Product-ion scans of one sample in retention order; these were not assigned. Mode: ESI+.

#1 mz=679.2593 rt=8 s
189.062	43
337.103	555
338.106	130
339.107	65
365.137	999
366.133	178
367.144	65
399.067	45
409.995	45
505.851	71

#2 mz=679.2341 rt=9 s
134.982	41
185.045	33
337.103	358
338.112	81
365.133	999
366.137	176
583.744	31
622.024	41

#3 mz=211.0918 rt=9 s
89.053	73
105.030	225
115.035	51
136.028	59
149.056	999
155.104	53
167.062	70
186.963	56
189.104	104
191.039	56

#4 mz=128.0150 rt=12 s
84.954	67
85.957	86
86.952	47
86.987	66
100.017	91
104.993	42
110.003	322
111.005	38
114.020	42
128.014	999

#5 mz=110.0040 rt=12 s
82.008	529
83.009	70
86.986	999
87.989	115
96.983	112
100.019	533
101.019	77
104.997	362
107.013	82
110.004	560

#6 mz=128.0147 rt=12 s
84.954	172
85.958	83
86.951	63
86.988	64
88.949	28
100.016	99
107.040	29
110.004	345
111.001	29
128.015	999

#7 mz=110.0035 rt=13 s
82.009	655
86.987	999
87.990	105
96.983	146
100.019	874
104.998	469
110.003	789

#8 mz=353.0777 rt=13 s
90.972	144
96.914	216
112.892	180
203.049	304
216.922	147
219.029	127
226.953	329
272.063	241
351.060	130
353.077	999

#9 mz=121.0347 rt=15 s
84.036	38
93.033	49
102.050	222
103.057	40
121.036	999

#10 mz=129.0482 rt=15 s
84.038	588
97.015	65
100.989	56
101.010	76
103.018	68
118.996	45
119.019	121
129.049	999

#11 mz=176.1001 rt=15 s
87.039	31
112.069	71
113.066	170
115.086	32
116.067	57
146.991	84
149.003	52
158.991	33
159.073	999
176.100	202

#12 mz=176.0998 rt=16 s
113.066	68
115.081	68
130.091	63
153.025	60
156.037	58
157.057	51
158.022	53
159.072	999
164.017	61
176.101	261

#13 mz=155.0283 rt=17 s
104.997	87
106.022	155
110.971	128
113.024	95
119.016	331
119.147	84
128.019	999
129.024	81
141.022	90
146.990	125

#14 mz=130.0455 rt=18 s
84.039	378
85.023	30
93.015	33
96.010	22
100.986	43
101.021	40
102.048	28
118.028	24
128.015	21
130.046	999

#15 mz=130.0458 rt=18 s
84.038	263
85.042	19
92.007	21
100.985	18
101.014	38
105.017	16
110.000	26
119.014	24
128.019	46
130.045	999

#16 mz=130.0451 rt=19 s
84.037	497
92.005	21
101.012	24
106.025	18
128.017	35
130.046	999

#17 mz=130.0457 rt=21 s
84.038	372
86.089	55
102.051	15
128.018	12
130.045	999

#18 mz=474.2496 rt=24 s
105.029	116
132.098	999
133.099	95
163.073	199
185.043	78
254.144	83
261.106	109
270.043	76
295.976	78
365.141	85

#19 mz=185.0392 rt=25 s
95.080	75
126.052	89
139.040	92
141.947	95
148.053	102
157.047	102
165.043	116
166.044	82
167.048	78
185.039	999

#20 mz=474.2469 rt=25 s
132.096	999
133.098	156
163.075	333
234.081	133
262.109	183
284.085	113
285.021	107
338.115	107
387.071	153
399.001	110

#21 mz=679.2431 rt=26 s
209.150	42
337.102	311
339.103	57
365.079	61
365.135	999
366.139	256
367.139	55
425.016	42
433.993	44
466.891	44

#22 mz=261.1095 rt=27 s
132.095	124
147.009	57
163.025	40
164.912	41
165.010	50
189.027	59
223.084	65
242.991	43
249.040	56
261.108	999

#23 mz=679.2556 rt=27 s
150.105	57
284.901	46
337.103	702
337.175	72
338.109	132
365.137	999
366.136	254
463.033	49
494.090	52
514.054	58

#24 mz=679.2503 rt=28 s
337.103	394
338.126	44
365.135	999
366.139	188
367.145	60
512.015	33
605.313	37

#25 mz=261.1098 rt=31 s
127.034	111
139.033	49
191.021	77
200.996	52
201.089	57
207.064	62
213.947	77
213.975	52
225.073	70
261.107	999

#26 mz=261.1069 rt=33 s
87.036	691
106.030	461
159.038	717
172.988	691
191.028	999
209.142	461
212.069	691
224.128	461
252.026	666
259.137	410

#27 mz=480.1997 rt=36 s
120.077	77
142.942	100
149.059	203
165.022	94
166.084	999
168.089	82
175.025	74
255.031	82
276.015	77
337.105	130

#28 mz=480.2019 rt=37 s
120.061	80
120.079	169
166.082	999
167.087	124
253.047	70
315.356	55
337.098	112
379.988	50
398.851	72
407.040	70

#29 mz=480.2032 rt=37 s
104.053	54
118.998	66
120.077	148
121.076	169
166.083	999
167.087	126
177.012	64
278.970	68
323.783	56
337.112	76

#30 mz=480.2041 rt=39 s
83.048	66
120.076	308
166.082	999
167.082	234
233.081	69
261.092	92
337.067	79
337.107	270
338.127	102
381.052	76

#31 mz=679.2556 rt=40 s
279.077	40
337.104	332
338.105	131
338.140	64
339.114	44
365.136	999
366.145	109
407.121	40
411.003	37
539.838	48

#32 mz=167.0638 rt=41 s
84.955	44
120.076	999
121.078	110
131.045	43
149.051	59

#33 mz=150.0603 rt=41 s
79.047	183
81.026	129
103.041	190
105.002	109
105.029	795
120.007	217
130.997	183
131.026	116
131.995	109
150.060	999

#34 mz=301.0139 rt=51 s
131.066	71
153.073	114
158.039	79
167.008	93
180.065	73
186.083	220
221.058	999
222.052	84
223.054	152
259.972	103

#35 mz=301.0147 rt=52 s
161.046	57
170.022	39
173.975	47
185.082	205
186.086	138
204.031	50
221.057	999
222.059	95
223.056	133
299.119	100

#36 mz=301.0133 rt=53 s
157.080	53
185.076	49
186.087	78
221.057	999
222.058	160
223.057	139
301.017	205

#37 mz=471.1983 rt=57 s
262.109	86
292.939	59
325.994	57
337.104	999
338.106	410
339.111	72
355.061	64
361.060	68
365.132	154
373.004	59

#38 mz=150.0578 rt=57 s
105.028	573
117.033	164
132.000	518
150.058	999

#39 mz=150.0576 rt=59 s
84.950	86
105.028	818
106.031	118
126.034	109
131.926	73
132.004	91
150.057	999

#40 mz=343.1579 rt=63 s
105.028	331
163.073	999
164.072	139
185.009	67
191.056	62
223.065	86
285.066	76
285.086	76
313.214	62
341.258	104

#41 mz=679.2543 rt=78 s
149.055	37
337.104	509
338.100	140
340.111	38
365.134	999
366.138	406
367.142	95
470.938	41
504.989	38
525.416	43

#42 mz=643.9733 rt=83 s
150.059	618
165.057	547
300.976	571
337.089	999
368.010	690
434.190	832
493.537	618
528.577	999
556.035	547
573.038	595

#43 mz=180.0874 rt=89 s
98.099	71
124.049	61
125.094	122
129.039	78
143.106	73
154.054	73
162.077	127
171.083	999
177.008	71
180.090	655

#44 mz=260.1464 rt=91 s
143.102	760
155.064	136
161.952	187
171.083	624
180.091	999
195.019	176
195.957	159
213.965	153
214.921	148
230.013	142

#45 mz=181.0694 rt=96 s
97.983	75
100.934	62
141.955	48
157.971	48
159.967	137
162.062	43
163.085	43
171.077	57
175.983	100
181.070	999

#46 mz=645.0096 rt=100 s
85.022	333
184.098	454
337.111	999
338.107	409
405.058	363
405.450	575
409.065	393
437.150	333
449.100	393
645.008	832

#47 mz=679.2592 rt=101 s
270.062	44
337.104	442
338.107	192
339.105	44
365.137	999
366.138	339
458.035	45
536.525	45
559.225	44
576.431	47

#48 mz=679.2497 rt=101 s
337.104	582
337.869	48
338.105	283
365.138	999
366.140	370
367.135	57
368.137	48
510.478	53
540.024	57
600.667	51

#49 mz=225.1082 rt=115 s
105.027	49
106.034	75
127.070	44
137.130	49
143.101	61
159.962	88
191.102	44
215.018	49
223.087	61
225.108	999

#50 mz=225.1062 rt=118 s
123.078	99
143.105	89
145.009	110
149.060	86
157.969	86
193.020	72
209.127	92
211.090	68
218.076	130
225.106	999

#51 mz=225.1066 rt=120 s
105.029	105
125.056	65
159.966	74
165.119	90
184.084	118
193.015	81
205.055	96
206.935	71
223.096	74
225.109	999

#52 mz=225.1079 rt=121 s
105.026	69
122.059	78
125.092	132
139.110	51
147.119	62
166.046	85
197.994	51
209.082	94
223.094	103
225.108	999

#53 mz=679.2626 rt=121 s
253.055	41
279.066	32
297.159	32
337.105	810
338.096	94
346.129	62
365.136	999
366.139	252
425.062	41
543.383	34

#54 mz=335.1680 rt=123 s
105.026	18
134.037	19
149.057	72
150.057	34
154.941	20
162.990	33
168.004	24
209.010	31
261.068	19
335.166	999

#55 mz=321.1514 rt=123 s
209.042	48
247.107	42
248.971	35
261.105	41
262.116	36
275.990	36
301.186	77
303.140	473
304.084	33
321.153	999

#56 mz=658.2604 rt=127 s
211.072	132
212.077	32
218.009	42
285.111	65
339.139	31
344.148	999
345.149	331
346.150	109
366.132	67
505.125	36

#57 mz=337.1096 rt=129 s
169.048	54
322.101	68
335.167	999

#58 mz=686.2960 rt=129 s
211.071	110
212.076	52
231.089	50
337.106	232
344.147	999
345.146	267
475.111	45
509.162	52
531.215	50
547.051	40

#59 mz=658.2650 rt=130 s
211.071	48
225.088	42
285.113	37
286.077	35
286.112	40
337.110	108
344.148	999
345.152	122
415.046	35
471.029	40

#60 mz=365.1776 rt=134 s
102.085	50
133.080	48
235.111	50
236.039	58
243.101	83
246.050	61
347.132	85
347.169	435
349.188	66
365.178	999

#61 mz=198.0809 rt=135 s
125.054	233
126.061	37
151.035	999
151.076	44
152.036	68
176.066	45
179.068	405
180.070	59
181.082	40
198.081	786

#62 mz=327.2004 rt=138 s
89.054	601
131.064	60
133.059	55
133.083	794
177.108	347
181.048	101
283.172	92
325.063	49
325.154	50
327.200	999

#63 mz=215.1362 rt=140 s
93.064	41
101.016	43
148.070	53
155.103	341
156.106	85
181.974	43
183.030	59
189.019	46
212.012	47
215.136	999

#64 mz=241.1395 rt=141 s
84.038	48
99.036	52
105.029	54
121.099	62
126.050	280
127.053	66
161.059	60
197.126	128
223.100	71
241.140	999

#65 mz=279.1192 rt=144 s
91.050	25
97.096	30
160.055	26
161.059	25
204.077	36
216.133	28
241.072	35
245.064	25
260.160	28
279.119	999

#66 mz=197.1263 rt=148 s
95.073	78
116.922	75
137.093	999
151.032	70
154.120	169
170.121	86
172.052	72
175.032	72
180.102	72
197.127	516

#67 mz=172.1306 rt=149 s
85.060	70
93.065	88
99.068	94
104.015	82
107.078	118
109.094	118
130.117	79
154.119	665
155.093	70
172.131	999

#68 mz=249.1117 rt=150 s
144.062	47
156.056	50
156.096	51
160.081	76
183.075	79
189.087	77
191.102	287
213.121	56
227.102	136
249.115	999

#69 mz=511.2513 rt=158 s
181.043	33
267.113	48
267.155	94
318.089	28
337.104	43
338.103	28
371.102	34
493.246	41
509.113	35
511.254	999

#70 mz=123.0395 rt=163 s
79.048	653
80.053	26
105.028	156
123.040	999

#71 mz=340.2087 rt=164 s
80.046	141
89.055	200
102.062	182
133.080	370
155.096	154
163.072	485
177.105	162
191.034	149
295.091	205
338.109	999

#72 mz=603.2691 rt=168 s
209.045	32
227.056	88
245.067	114
263.078	70
415.163	999
416.167	237
417.170	47
419.162	30
433.175	54

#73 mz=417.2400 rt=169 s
89.055	537
133.081	521
144.074	541
166.088	558
177.107	337
188.102	350
210.116	289
233.074	167
415.099	250
415.168	999

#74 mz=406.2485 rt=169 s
80.050	246
87.036	240
89.053	797
102.063	260
133.084	999
134.084	277
155.096	715
164.091	209
177.112	476
403.706	294

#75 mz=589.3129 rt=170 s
133.080	117
177.117	92
213.086	96
261.107	222
265.139	375
312.101	101
341.125	219
365.139	148
586.306	189
589.311	999

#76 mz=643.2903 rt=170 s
211.073	572
212.076	89
253.085	176
279.137	145
293.116	169
297.148	150
311.127	999
312.130	223
329.137	483
330.141	112

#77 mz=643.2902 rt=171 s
211.073	589
212.077	93
253.084	162
279.136	110
293.116	142
297.148	149
311.127	999
312.130	196
329.138	453
330.140	99

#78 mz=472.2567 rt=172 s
89.051	38
144.074	25
166.088	27
210.112	30
265.142	50
297.155	28
469.248	106
469.750	58
470.252	37
472.256	999

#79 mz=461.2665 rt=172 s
89.054	999
133.084	460
144.074	380
166.088	433
177.110	347
210.116	245
221.134	476
261.115	205
276.148	195
459.153	165

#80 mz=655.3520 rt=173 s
133.082	115
311.127	104
325.191	55
337.105	700
338.107	628
339.111	190
652.348	127
652.845	126
653.345	115
655.349	999

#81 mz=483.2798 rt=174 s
89.053	514
133.082	999
144.073	441
166.087	787
177.108	227
188.100	608
210.115	357
232.126	161
254.141	418
472.287	145

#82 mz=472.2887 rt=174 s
89.054	501
102.063	240
133.081	999
146.090	171
155.093	250
177.111	501
199.125	411
221.137	193
261.107	151
297.148	235

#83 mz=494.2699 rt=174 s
133.079	85
325.125	44
334.132	305
335.130	71
337.102	77
371.120	74
483.274	47
491.264	50
491.762	41
494.271	999

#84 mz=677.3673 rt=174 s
337.107	436
337.140	170
338.112	94
365.099	302
365.134	820
366.100	125
366.139	229
367.209	111
674.355	187
677.360	999

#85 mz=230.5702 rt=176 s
105.028	999
106.032	89
149.055	252
150.059	129
163.024	117
178.999	191
197.010	335
207.052	201
215.020	326
225.063	160

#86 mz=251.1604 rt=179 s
148.013	75
180.056	95
205.081	78
208.129	72
210.105	89
233.155	83
235.131	83
235.199	81
245.040	75
251.158	999

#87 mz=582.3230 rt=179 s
89.053	170
102.063	102
133.080	192
177.111	271
188.104	69
199.124	165
221.138	90
267.154	69
337.104	72
582.320	999

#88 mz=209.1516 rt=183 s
105.029	312
121.098	155
133.099	112
149.034	112
149.058	999
149.083	130
151.110	200
153.092	125
165.126	225
209.149	622

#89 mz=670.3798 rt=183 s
102.059	193
177.109	256
221.141	430
337.100	180
351.209	262
648.409	221
667.245	250
667.899	291
668.404	240
670.380	999

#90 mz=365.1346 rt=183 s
209.120	18
223.102	16
231.139	16
243.030	16
316.114	21
339.096	16
347.184	21
363.185	29
363.210	21
365.135	999

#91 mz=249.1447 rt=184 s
122.101	61
161.092	42
163.109	44
192.041	53
198.060	49
215.022	47
227.127	47
231.145	64
233.189	49
249.144	999

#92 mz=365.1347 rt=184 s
123.077	29
167.070	24
181.047	25
243.106	34
320.159	26
332.148	34
334.094	36
345.156	34
363.206	52
365.135	999

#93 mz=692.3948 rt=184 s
81.026	167
133.089	147
155.088	150
167.103	147
177.106	167
299.158	157
337.108	424
629.069	160
690.412	194
692.386	999

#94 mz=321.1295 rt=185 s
129.052	24
149.053	27
167.077	27
212.137	28
229.139	35
291.177	30
304.096	38
319.113	163
319.204	24
321.131	999

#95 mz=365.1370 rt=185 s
179.005	20
203.067	24
243.097	57
259.148	23
304.153	24
318.168	24
332.152	139
333.149	27
363.216	41
365.134	999

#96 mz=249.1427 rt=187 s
107.079	98
109.043	59
109.097	54
157.099	59
165.108	56
175.019	54
203.053	66
232.087	59
247.082	100
249.144	999

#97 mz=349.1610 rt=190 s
102.087	27
149.055	46
154.093	27
288.083	26
308.354	33
318.110	27
330.083	28
347.152	32
347.184	30
349.162	999

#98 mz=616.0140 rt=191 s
175.107	586
204.971	613
243.938	586
267.931	719
313.093	879
319.047	586
337.100	839
393.979	613
540.008	693
558.012	999

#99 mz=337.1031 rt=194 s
278.174	5
335.121	7
335.182	102
337.104	999

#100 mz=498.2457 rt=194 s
155.095	136
211.078	147
287.021	112
291.100	106
302.216	106
303.090	112
325.081	109
345.071	118
371.219	118
498.248	999

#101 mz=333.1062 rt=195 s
135.074	94
149.055	999
150.055	100
211.073	118
255.104	84
277.175	142
287.055	118
323.105	98
331.191	96
333.103	774

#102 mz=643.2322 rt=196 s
211.074	76
330.101	595
332.101	126
333.109	999
334.115	193
335.119	70
367.085	63
485.163	280
485.660	223
486.167	119

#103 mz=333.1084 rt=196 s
83.079	132
149.055	999
150.061	178
193.047	108
209.153	151
261.070	120
281.046	117
331.110	105
331.142	126
331.233	191

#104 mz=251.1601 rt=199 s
145.012	29
163.023	30
176.141	30
177.051	45
199.090	31
207.137	50
234.078	49
234.153	36
249.146	85
251.161	999

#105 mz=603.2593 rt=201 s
105.075	78
261.108	444
365.095	100
365.136	999
365.194	92
366.138	195
439.186	72
519.221	74
527.172	74
601.307	96

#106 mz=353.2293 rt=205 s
97.094	16
165.082	15
171.097	17
221.119	15
233.109	15
233.141	15
242.194	16
303.101	16
351.213	158
353.229	999

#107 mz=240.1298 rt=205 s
105.028	199
117.086	119
163.072	999
164.076	80

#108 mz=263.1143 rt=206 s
261.108	999
263.115	255

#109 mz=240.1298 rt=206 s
105.028	213
117.086	105
163.072	999
164.075	76

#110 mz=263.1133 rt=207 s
261.109	999
263.114	321

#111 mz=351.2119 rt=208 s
95.046	60
235.215	53
239.117	69
244.094	56
257.157	56
277.098	53
322.191	76
333.141	62
349.185	284
351.212	999

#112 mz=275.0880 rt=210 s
94.065	64
95.082	45
135.113	62
147.029	41
149.090	91
189.117	70
226.129	41
247.084	41
249.954	48
275.087	999

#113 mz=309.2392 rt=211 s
147.114	130
149.055	212
171.100	112
195.139	189
249.158	116
273.180	133
291.195	328
293.213	298
307.196	135
309.239	999

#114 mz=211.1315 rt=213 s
81.026	130
99.075	130
105.029	518
105.063	192
107.079	124
123.075	140
129.064	152
133.094	239
149.054	999
193.121	605

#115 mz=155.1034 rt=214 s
95.080	54
109.096	999
110.102	49
137.092	273
155.103	307

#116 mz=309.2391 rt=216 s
161.127	71
193.121	51
205.118	56
211.072	76
273.186	89
291.195	99
293.211	185
294.212	55
307.224	139
309.238	999

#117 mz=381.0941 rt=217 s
155.117	48
233.073	131
234.081	61
253.125	53
276.179	59
281.060	50
311.119	64
335.219	78
379.205	69
381.093	999

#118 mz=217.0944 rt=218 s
105.027	107
135.063	94
154.119	99
185.099	89
186.104	102
194.107	91
195.047	104
196.121	123
197.008	107
217.094	999

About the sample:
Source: Homo sapiens
Acquired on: maXis
Clinical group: healthy
Material: skin
Project: DrugMetabolism
MassIVE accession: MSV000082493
